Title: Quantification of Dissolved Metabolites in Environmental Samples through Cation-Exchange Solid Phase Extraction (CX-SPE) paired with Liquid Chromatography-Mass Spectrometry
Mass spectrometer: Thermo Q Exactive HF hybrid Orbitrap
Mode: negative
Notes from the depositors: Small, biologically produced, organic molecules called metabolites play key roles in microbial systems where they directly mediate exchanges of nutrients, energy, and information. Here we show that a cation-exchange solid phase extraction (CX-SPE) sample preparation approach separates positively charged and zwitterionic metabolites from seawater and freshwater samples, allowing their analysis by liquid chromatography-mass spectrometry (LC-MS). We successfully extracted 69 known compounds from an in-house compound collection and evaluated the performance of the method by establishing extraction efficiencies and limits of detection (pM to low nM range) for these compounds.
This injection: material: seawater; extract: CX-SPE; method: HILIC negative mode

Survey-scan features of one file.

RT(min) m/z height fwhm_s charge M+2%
0.93 201.078 1.9e5 8 - -
0.93 94.040 1.9e5 5 - -
0.93 61.116 1.8e5 17 - -
0.93 69.008 1.8e5 14 - -
0.93 119.024 1.6e5 6 - -
0.93 188.057 1.6e5 6 - -
0.93 146.035 1.5e5 6 - -
0.93 111.019 1.5e5 22 - -
0.93 148.062 1.5e5 10 - -
0.93 204.089 1.5e5 6 - -
0.93 125.035 1.5e5 13 - -
0.93 84.019 1.5e5 5 - -
0.93 94.029 1.5e5 9 - -
0.93 79.029 1.5e5 8 - -
0.93 152.046 1.4e5 5 - -
0.93 164.082 1.4e5 5 - -
0.93 135.030 1.4e5 8 - -
0.93 158.072 1.4e5 7 - -
0.93 188.094 1.3e5 8 - -
0.93 176.082 1.3e5 4 - -
0.93 122.071 1.3e5 6 - -
0.93 228.089 1.3e5 26 - -
0.93 146.046 1.3e5 6 - -
0.93 169.052 1.2e5 14 - -
0.93 98.035 1.2e5 6 - -
0.93 164.046 1.2e5 11 - -
0.93 149.083 1.2e5 7 - -
0.93 142.040 1.2e5 8 - -
0.93 93.045 1.2e5 4 - -
0.93 119.035 1.2e5 8 - -
0.93 151.062 1.2e5 8 - -
0.93 227.105 1.2e5 21 - -
0.93 84.044 1.1e5 5 - -
0.93 211.074 1.1e5 9 - -
0.93 127.050 1.1e5 23 - -
0.93 147.031 1.1e5 19 - -
0.93 143.034 1.0e5 68 - -
0.93 117.020 1.0e5 6 - -
0.93 243.100 1.0e5 8 - -
0.93 201.089 1.0e5 15 - -
0.93 189.089 9.9e4 9 - -
0.93 187.073 9.8e4 5 - -
0.93 197.083 9.4e4 8 - -
0.93 223.074 9.4e4 11 - -
0.93 115.050 9.3e4 8 - -
0.93 191.057 9.1e4 5 - -
0.93 255.100 8.7e4 6 - -
0.93 140.046 8.7e4 6 - -
0.93 137.071 8.5e4 8 - -
0.93 229.084 8.5e4 5 - -
0.93 176.057 8.4e4 8 - -
0.93 192.089 8.3e4 9 - -
0.93 176.094 8.3e4 7 - -
0.93 94.004 7.7e4 9 - -
0.93 199.062 7.7e4 8 - -
0.93 241.085 7.7e4 8 - -
0.93 154.061 7.6e4 6 - -
0.93 178.062 7.5e4 7 - -
0.93 125.071 7.4e4 4 - -
0.93 179.057 7.4e4 17 - -
0.93 112.039 7.2e4 10 - -
0.93 257.116 7.0e4 19 - -
0.93 217.084 6.9e4 7 - -
0.93 200.057 6.9e4 9 - -
0.93 173.058 6.8e4 5 - -
0.93 214.109 6.8e4 10 - -
0.93 215.094 6.3e4 9 - -
0.93 112.051 6.3e4 15 - -
0.93 151.051 6.1e4 12 - -
0.93 179.093 6.1e4 13 - -
0.93 180.078 5.9e4 35 - -
0.93 126.066 5.8e4 5 - -
0.93 139.062 5.4e4 29 - -
0.93 182.047 5.3e4 22 - -
0.93 226.010 5.3e4 27 - -
0.93 170.072 5.2e4 15 - -
0.93 241.218 5.1e4 81 - -
0.93 178.073 5.1e4 21 - -
0.93 219.088 4.9e4 10 - -
0.93 181.052 4.9e4 18 - -
0.93 96.044 4.9e4 24 - -
0.93 160.088 4.8e4 10 - -
0.93 312.173 4.6e4 81 - -
0.93 125.046 4.6e4 7 - -
0.93 253.085 4.6e4 16 - -
0.93 126.030 4.4e4 7 - -
0.93 61.010 4.2e4 6 - -
0.93 231.100 3.5e4 8 - -
0.95 115.029 8.6e4 8 - -
0.95 238.128 7.2e4 37 - -
0.95 185.045 7.0e4 43 - -
0.95 61.004 6.5e4 8 - -
0.95 326.188 4.8e4 42 - -
0.96 254.104 5.0e4 32 - -
0.96 152.035 5.0e4 44 - -
1.01 110.024 1.1e5 67 - -
1.01 140.071 7.2e4 74 - -
1.01 233.155 6.6e4 11 - -
1.01 103.039 3.8e4 11 - -
1.02 76.987 1.2e5 13 - -
